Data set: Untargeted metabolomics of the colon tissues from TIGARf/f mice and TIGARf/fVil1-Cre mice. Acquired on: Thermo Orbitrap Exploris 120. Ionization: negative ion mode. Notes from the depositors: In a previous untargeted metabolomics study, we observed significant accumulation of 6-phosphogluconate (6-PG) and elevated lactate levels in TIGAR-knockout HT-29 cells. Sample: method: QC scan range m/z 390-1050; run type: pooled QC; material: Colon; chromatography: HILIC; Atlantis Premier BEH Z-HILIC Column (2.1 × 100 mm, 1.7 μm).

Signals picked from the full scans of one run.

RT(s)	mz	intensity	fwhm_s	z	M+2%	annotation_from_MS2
23	747.518	2.2e5	4	-	-
23	766.539	2.1e5	4	1	-
23	851.594	2.1e5	3	-	-
23	922.578	2.0e5	4	1	-
23	557.455	1.9e5	3	1	-
23	862.559	1.8e5	3	1	-
23	1036.793	1.8e5	2	1	-
23	898.578	1.8e5	4	1	-
23	501.241	1.7e5	5	-	-
23	581.455	1.7e5	2	1	-
23	746.512	1.6e5	4	-	-
23	869.563	1.4e5	3	1	-
23	1040.823	1.3e5	2	1	-
23	827.598	1.3e5	4	1	-
23	852.612	1.3e5	3	1	-
23	839.707	1.3e5	2	1	-
23	826.593	1.2e5	4	-	-
23	867.549	1.2e5	2	1	-
23	725.492	1.2e5	2	1	-
23	826.561	1.1e5	3	1	83
23	924.594	1.1e5	4	1	-
23	817.536	1.1e5	4	1	-
23	928.525	1.1e5	4	1	-
23	850.590	9.9e4	3	-	-
23	605.455	9.7e4	2	1	-
23	900.594	9.0e4	4	1	-
23	646.463	8.7e4	2	1	-
23	904.526	8.4e4	4	-	-
23	841.536	8.3e4	3	-	-
23	577.460	8.1e4	2	1	-
23	925.550	7.9e4	3	1	-
23	830.589	7.6e4	4	1	-
23	836.543	7.4e4	3	1	-
23	583.471	7.2e4	2	-	-
23	618.432	6.8e4	2	-	-
23	854.584	6.7e4	3	1	-
23	531.439	6.6e4	3	1	-
23	583.245	6.6e4	6	-	-
23	930.539	6.6e4	3	1	-
23	641.474	6.6e4	2	-	-
23	461.293	6.6e4	3	-	-
23	771.524	6.4e4	5	-	-
23	950.610	6.2e4	2	-	-
23	412.210	6.2e4	2	-	-
23	422.213	6.1e4	5	-	-
23	946.578	6.1e4	4	1	-
24	790.560	1.1e6	4	1	-
24	788.545	3.5e5	4	1	-	PC 32:2, C40H76NO8P [M+CH3COO]-
24	821.564	2.3e5	4	1	-
24	802.560	1.8e5	4	1	-
24	1012.793	1.6e5	2	1	-
24	804.572	1.5e5	4	1	-
24	773.543	1.5e5	4	1	-
24	793.535	1.4e5	4	1	38
24	797.544	1.2e5	4	1	-
24	772.527	9.8e4	4	-	-
24	697.460	8.1e4	4	1	-
24	811.677	7.3e4	2	-	-
24	740.523	6.1e4	4	-	-
25	764.549	2.3e5	5	1	-	PC 30:0, C38H76NO8P [M+CH3COO]-
25	742.539	1.2e5	5	1	-
25	762.508	7.9e4	3	1	-
25	762.529	7.4e4	4	-	-
25	744.553	7.1e4	3	-	-
25	792.572	2.1e5	5	1	-
25	722.512	1.8e5	4	1	23	C41H74NO7P [M-H]-
25	738.507	9.9e4	4	1	-
25	750.539	7.7e4	4	-	-
27	453.300	1.1e5	4	1	-
27	744.565	6.7e4	4	1	-
28	761.581	5.3e5	6	1	11
28	759.565	8.0e4	5	1	-
29	455.316	3.1e5	6	1	-	C29H43O4-
29	406.021	6.3e4	2	-	-
31	457.332	1.4e5	6	1	-
32	528.273	9.2e4	6	-	-
32	610.408	6.4e4	6	-	-
32	883.533	7.4e4	5	-	-
32	885.548	1.5e5	5	1	20
33	508.340	8.0e5	4	1	6
33	602.346	1.5e5	4	1	-
33	857.517	1.2e5	4	1	-
33	583.339	1.1e5	4	1	-
33	746.383	8.2e4	4	1	-
33	519.270	7.5e4	4	1	-
33	840.284	6.0e4	4	1	-
33	554.346	1.0e7	3	1	6	C26H53NO9P-
33	582.377	4.3e6	4	1	6	C28H57NO9P-
33	580.362	1.3e6	3	1	-
33	557.320	1.1e6	3	-	-	C23H46FN4O10-
33	578.346	6.2e5	3	1	-
33	565.362	5.5e5	4	1	6
33	585.352	4.6e5	4	1	7
33	664.380	3.1e5	4	1	5
33	568.362	2.6e5	3	1	7
33	506.325	2.4e5	3	1	-
33	409.236	1.6e5	3	1	-
33	504.309	1.5e5	3	1	-
33	561.331	1.0e5	3	-	-
33	608.393	8.8e4	5	-	-
33	483.272	8.5e4	3	-	-
33	494.325	8.3e4	3	-	-
33	662.365	8.1e4	4	1	-
33	604.361	7.7e4	4	1	-
33	596.393	7.2e4	3	1	-
33	517.254	7.1e4	3	-	-
33	806.301	6.8e4	3	1	-
33	581.322	6.2e4	3	1	-
33	435.251	5.9e4	3	-	-
34	480.309	3.0e6	3	1	4
34	537.331	1.6e6	2	1	5
34	636.349	6.4e5	3	1	9
34	540.330	2.9e5	2	1	9
34	491.239	1.9e5	2	-	-
34	436.283	1.9e5	2	1	-
34	563.346	1.8e5	3	1	-
34	552.330	1.7e5	2	1	-
34	718.352	1.6e5	3	1	-
34	462.299	1.4e5	2	-	-
34	639.324	1.3e5	3	1	-
34	530.302	1.1e5	3	1	37
34	464.314	1.1e5	2	1	-
34	494.213	1.1e5	3	1	-
34	721.326	1.1e5	3	1	-
34	540.367	8.2e4	2	-	-
34	803.329	7.9e4	3	-	-
34	800.354	7.7e4	3	1	-
34	722.212	6.9e4	2	1	-
34	500.278	6.9e4	2	-	-
34	514.325	8.1e4	2	-	-
38	486.876	7.0e4	50	-	-
40	885.549	1.4e5	4	-	-
40	897.230	1.2e5	5	1	14
40	982.208	6.2e4	8	-	-
40	840.284	6.1e4	4	-	-
40	557.320	1.1e6	4	1	7	C23H46FN4O10-
40	556.352	5.1e5	4	1	-
40	538.333	3.1e5	4	1	72
40	812.253	1.7e5	6	1	-
40	530.302	1.2e5	3	1	31
40	857.517	9.9e4	4	-	-
40	800.355	6.9e4	3	-	-
40	859.531	6.4e4	3	1	-
40	483.272	6.1e4	5	1	-
40	480.309	2.7e6	5	1	4
40	462.298	1.8e5	4	1	-
40	552.330	1.6e5	4	1	-
40	464.314	9.7e4	5	1	-
40	540.367	6.7e4	4	-	-
41	436.283	2.9e5	5	1	-
41	555.292	5.9e4	4	1	-
41	391.285	2.2e6	4	1	6
41	473.288	1.8e5	4	1	-
41	500.278	1.2e5	7	-	-
41	476.261	9.7e4	4	1	-
41	479.297	9.4e4	7	-	-
41	526.314	8.6e4	6	1	-
41	562.312	6.0e4	6	-	-
43	478.293	3.1e5	8	-	-	LPE 18:1, C23H46NO7P [M-H]-
43	565.287	6.2e4	7	-	-
43	452.278	4.2e5	10	1	5	LPE 16:0, C21H44NO7P [M-H]-
57	407.280	1.3e5	5	1	5
63	401.898	1.1e5	51	-	-
76	407.280	2.0e5	7	-	-
77	408.283	5.9e4	7	-	-
81	524.299	8.2e4	21	-	-	C24H47NO9P-
83	429.050	1.0e5	2	1	-
83	432.024	9.0e4	2	1	-
85	408.971	6.6e4	2	-	-
85	405.996	6.3e4	3	1	-
118	513.083	6.4e4	3	1	-
118	673.410	1.8e5	7	1	-
118	595.086	7.0e4	3	1	-
170	417.036	6.1e4	9	1	-
203	554.007	6.2e4	34	-	-
204	672.972	7.7e4	31	1	-
204	754.975	7.0e4	28	-	-
205	472.004	6.7e4	34	1	-
205	574.994	6.5e4	26	1	-
205	739.000	9.7e4	23	1	6
205	390.000	8.6e4	36	-	-
206	469.029	1.7e5	33	1	4
206	551.032	1.6e5	32	1	-
206	633.036	1.4e5	29	1	5
206	410.987	8.1e4	31	-	-
206	714.956	7.1e4	24	1	34
206	821.003	5.9e4	16	1	-
206	649.010	5.9e4	32	-	-
207	656.997	1.0e5	25	1	-
207	632.952	6.3e4	25	1	37
207	526.988	6.3e4	29	-	-
207	608.991	6.9e4	27	1	34
207	444.984	6.5e4	33	-	-
210	1040.233	6.5e4	3	-	-
210	1044.227	1.4e5	3	-	-
210	824.370	1.4e5	3	-	-
210	692.483	1.2e5	3	1	105
210	806.403	1.2e5	3	-	-
210	618.550	1.2e5	3	-	-
210	798.418	1.2e5	3	-	-
